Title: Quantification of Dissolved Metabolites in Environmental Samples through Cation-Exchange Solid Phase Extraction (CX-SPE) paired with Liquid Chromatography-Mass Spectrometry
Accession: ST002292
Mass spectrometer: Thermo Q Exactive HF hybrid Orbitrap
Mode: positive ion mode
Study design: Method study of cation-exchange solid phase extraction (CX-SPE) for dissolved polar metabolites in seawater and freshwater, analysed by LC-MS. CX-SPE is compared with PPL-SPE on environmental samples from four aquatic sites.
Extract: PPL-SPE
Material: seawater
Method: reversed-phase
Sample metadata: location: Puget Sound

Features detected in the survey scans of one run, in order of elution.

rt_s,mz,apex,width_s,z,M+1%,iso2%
94,183.102,3.1e5,4,-,-,-
94,356.134,1.0e5,45,-,-,-
94,231.087,8.3e4,7,-,-,-
94,229.107,7.7e4,22,-,-,-
94,293.150,7.3e4,5,-,-,-
94,131.107,1.5e5,4,-,-,-
94,312.144,6.6e4,7,-,-,-
94,342.155,6.4e4,100,-,-,-
95,220.118,3.9e5,3,-,-,-
95,117.091,8.8e4,4,-,-,-
95,113.096,4.3e5,3,-,-,-
95,248.149,1.8e5,4,-,-,-
95,197.117,1.3e5,4,-,-,-
95,154.123,1.1e5,3,-,-,-
95,166.144,8.9e4,4,-,-,-
95,234.097,4.3e5,4,-,-,-
95,262.129,3.2e5,5,-,-,-
95,145.050,1.4e5,3,-,-,-
95,402.140,1.2e5,68,-,-,-
95,302.207,9.8e4,5,-,-,-
95,182.154,8.9e4,5,-,-,-
95,400.161,8.3e4,109,-,-,-
95,222.097,7.9e4,3,-,-,-
95,325.092,7.7e4,44,-,-,-
95,132.004,7.0e4,138,-,-,-
95,396.129,6.8e4,9,-,-,-
95,193.086,6.7e4,9,-,-,-
95,248.051,6.7e4,124,-,-,-
95,378.140,6.4e4,14,-,-,-
96,269.099,1.3e5,4,-,-,-
96,337.140,1.2e5,15,-,-,-
96,247.118,1.0e5,3,-,-,-
96,297.181,1.0e5,3,-,-,-
96,341.124,8.7e4,77,-,-,-
96,225.074,8.7e4,8,-,-,-
96,432.151,8.4e4,52,-,-,-
96,301.092,6.5e4,3,-,-,-
96,292.176,4.6e5,5,1,17,-
96,110.060,2.2e5,8,-,-,-
96,248.186,6.9e4,4,-,-,-
